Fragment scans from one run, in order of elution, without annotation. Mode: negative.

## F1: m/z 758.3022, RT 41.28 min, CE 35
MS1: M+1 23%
514.318 = 26 / 625.253 = 17 / 642.926 = 11 / 643.555 = 7 / 713.595 = 11 / 719.340 = 8 / 726.826 = 6 / 739.668 = 46 / 740.391 = 100

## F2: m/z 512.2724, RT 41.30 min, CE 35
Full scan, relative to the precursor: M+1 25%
209.146 = 5 / 226.016 = 4 / 380.202 = 18 / 397.262 = 36 / 476.320 = 5 / 477.307 = 93 / 494.336 = 100 / 495.340 = 36

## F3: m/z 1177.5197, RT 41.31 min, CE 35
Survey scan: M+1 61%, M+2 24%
522.283 = 6 / 783.379 = 4 / 915.501 = 11 / 933.284 = 7 / 978.572 = 6 / 996.472 = 52 / 1141.490 = 38 / 1155.261 = 8 / 1159.471 = 100

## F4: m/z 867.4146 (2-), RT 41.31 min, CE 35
760.095 = 13 / 769.165 = 18 / 778.261 = 5 / 805.892 = 4 / 806.508 = 4 / 814.911 = 6 / 815.553 = 7 / 849.648 = 100

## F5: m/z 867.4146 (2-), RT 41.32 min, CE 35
725.650 = 4 / 759.901 = 11 / 769.057 = 37 / 777.944 = 6 / 805.941 = 7 / 814.975 = 11 / 834.668 = 7 / 849.527 = 100

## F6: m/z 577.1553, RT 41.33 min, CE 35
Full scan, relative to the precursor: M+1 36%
293.158 = 19 / 413.184 = 100 / 457.337 = 5

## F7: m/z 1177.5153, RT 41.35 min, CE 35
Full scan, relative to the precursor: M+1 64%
522.328 = 8 / 576.330 = 4 / 898.499 = 5 / 915.354 = 14 / 933.307 = 7 / 978.521 = 8 / 996.496 = 47 / 1141.436 = 35 / 1145.372 = 5 / 1155.012 = 8 / 1159.475 = 100

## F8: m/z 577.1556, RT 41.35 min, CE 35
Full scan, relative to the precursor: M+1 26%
293.102 = 17 / 413.181 = 100 / 457.155 = 7

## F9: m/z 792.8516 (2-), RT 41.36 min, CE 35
702.158 = 17 / 710.837 = 18 / 711.496 = 8 / 719.479 = 4 / 775.031 = 100 / 783.926 = 10 / 992.325 = 5

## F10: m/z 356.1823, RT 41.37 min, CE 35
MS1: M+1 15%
113.955 = 8 / 140.007 = 4 / 152.055 = 22 / 153.083 = 11 / 169.995 = 16 / 182.019 = 100 / 183.122 = 43 / 211.149 = 4 / 223.217 = 6 / 228.232 = 5 / 241.004 = 80 / 242.012 = 58 / 283.331 = 8 / 326.170 = 13 / 327.265 = 24 / 338.266 = 13 / 339.269 = 18

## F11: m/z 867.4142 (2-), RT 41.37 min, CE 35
673.397 = 4 / 716.470 = 4 / 725.292 = 6 / 735.833 = 4 / 759.901 = 22 / 768.996 = 19 / 806.007 = 7 / 815.065 = 10 / 836.608 = 6 / 843.980 = 7 / 849.382 = 100 / 850.075 = 24

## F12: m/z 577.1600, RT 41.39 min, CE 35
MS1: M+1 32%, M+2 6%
293.137 = 16 / 413.141 = 100 / 457.233 = 7

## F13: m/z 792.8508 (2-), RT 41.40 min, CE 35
702.038 = 21 / 710.889 = 14 / 775.044 = 100 / 783.863 = 5 / 992.418 = 4

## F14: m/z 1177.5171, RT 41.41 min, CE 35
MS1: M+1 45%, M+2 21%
522.367 = 8 / 915.344 = 12 / 932.841 = 4 / 933.486 = 6 / 978.509 = 8 / 996.483 = 45 / 1136.562 = 8 / 1141.508 = 32 / 1145.895 = 22 / 1146.626 = 6 / 1153.094 = 5 / 1154.511 = 17 / 1155.260 = 11 / 1155.941 = 6 / 1159.447 = 100 / 1161.917 = 4

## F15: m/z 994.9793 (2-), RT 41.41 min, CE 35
887.565 = 16 / 896.474 = 35 / 905.406 = 23 / 962.086 = 5 / 964.011 = 12 / 967.868 = 5 / 971.040 = 7 / 976.987 = 100

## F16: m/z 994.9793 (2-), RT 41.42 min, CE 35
881.675 = 4 / 887.720 = 12 / 896.675 = 28 / 905.719 = 21 / 962.354 = 6 / 964.062 = 7 / 964.722 = 7 / 971.090 = 6 / 973.029 = 4 / 977.190 = 100

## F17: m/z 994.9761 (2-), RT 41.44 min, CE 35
881.626 = 4 / 887.735 = 14 / 896.702 = 24 / 905.687 = 17 / 962.151 = 6 / 963.992 = 5 / 964.608 = 6 / 968.141 = 6 / 977.215 = 100

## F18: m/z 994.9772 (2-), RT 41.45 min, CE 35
872.532 = 5 / 874.609 = 4 / 883.709 = 5 / 887.455 = 14 / 896.480 = 29 / 905.505 = 22 / 955.020 = 6 / 964.025 = 7 / 967.953 = 8 / 971.105 = 8 / 973.109 = 5 / 976.927 = 100 / 977.583 = 7

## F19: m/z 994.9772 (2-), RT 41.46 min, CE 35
872.717 = 6 / 887.859 = 12 / 896.411 = 11 / 897.207 = 24 / 905.792 = 18 / 906.604 = 6 / 955.258 = 7 / 964.379 = 12 / 971.344 = 7 / 973.283 = 5 / 977.320 = 100 / 978.030 = 26

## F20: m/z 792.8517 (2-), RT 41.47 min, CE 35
702.011 = 14 / 710.807 = 14 / 711.409 = 10 / 775.059 = 100 / 783.967 = 10

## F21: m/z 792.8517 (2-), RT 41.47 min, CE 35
701.964 = 8 / 702.592 = 12 / 711.173 = 17 / 775.085 = 100 / 775.961 = 10 / 784.081 = 14

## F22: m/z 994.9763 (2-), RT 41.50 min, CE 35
859.150 = 5 / 881.639 = 5 / 887.342 = 9 / 887.944 = 4 / 896.556 = 38 / 905.536 = 24 / 955.024 = 8 / 961.923 = 10 / 964.030 = 17 / 968.022 = 8 / 971.052 = 11 / 973.209 = 7 / 976.907 = 100 / 977.604 = 8 / 982.868 = 4

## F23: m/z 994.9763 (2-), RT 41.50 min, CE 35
887.737 = 14 / 896.632 = 30 / 905.678 = 17 / 955.068 = 4 / 962.175 = 7 / 964.056 = 10 / 968.138 = 6 / 971.172 = 7 / 977.159 = 100 / 977.930 = 4

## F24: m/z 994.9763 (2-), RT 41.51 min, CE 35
873.207 = 5 / 887.989 = 12 / 896.721 = 25 / 897.571 = 7 / 905.782 = 18 / 906.601 = 4 / 962.423 = 4 / 963.902 = 6 / 964.566 = 7 / 967.935 = 6 / 971.121 = 5 / 972.074 = 7 / 977.278 = 100 / 978.026 = 29

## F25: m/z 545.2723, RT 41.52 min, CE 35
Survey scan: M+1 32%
209.178 = 6 / 226.176 = 7 / 244.197 = 4 / 283.275 = 100 / 306.140 = 5 / 380.261 = 29 / 481.308 = 5 / 499.199 = 8 / 527.239 = 10 / 528.363 = 25

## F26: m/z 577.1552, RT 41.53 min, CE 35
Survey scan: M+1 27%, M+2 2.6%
293.115 = 13 / 413.114 = 100 / 414.143 = 25 / 457.146 = 7

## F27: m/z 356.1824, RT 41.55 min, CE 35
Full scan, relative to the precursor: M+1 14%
114.077 = 7 / 152.023 = 19 / 170.075 = 17 / 182.078 = 100 / 227.161 = 5 / 241.095 = 89 / 282.221 = 7 / 322.241 = 7 / 326.240 = 24 / 338.134 = 20

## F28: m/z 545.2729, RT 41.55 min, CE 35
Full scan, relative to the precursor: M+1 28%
226.258 = 6 / 283.197 = 100 / 306.234 = 4 / 380.288 = 31 / 481.200 = 6 / 527.720 = 13 / 528.437 = 6

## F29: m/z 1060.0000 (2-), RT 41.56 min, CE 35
881.224 = 6 / 905.749 = 7 / 959.653 = 4 / 968.609 = 5 / 977.528 = 4 / 1011.101 = 7 / 1028.859 = 7 / 1032.727 = 27 / 1035.673 = 5 / 1037.728 = 4 / 1041.775 = 100 / 1042.907 = 10 / 1044.957 = 6

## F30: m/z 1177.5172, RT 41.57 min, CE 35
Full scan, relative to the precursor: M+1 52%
532.246 = 6 / 703.484 = 6 / 898.188 = 9 / 915.491 = 14 / 916.255 = 6 / 933.510 = 9 / 934.550 = 7 / 978.369 = 12 / 996.407 = 50 / 997.494 = 28 / 1137.878 = 4 / 1141.457 = 23 / 1142.428 = 33 / 1156.158 = 5 / 1159.442 = 100 / 1160.511 = 75 / 1161.459 = 7

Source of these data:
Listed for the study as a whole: food metagenome, blank sample
MS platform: LTQ-FT (Thermo Fisher Scientific)
Sample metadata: food: Pork sausage Vienna; organism: food metagenome
Project: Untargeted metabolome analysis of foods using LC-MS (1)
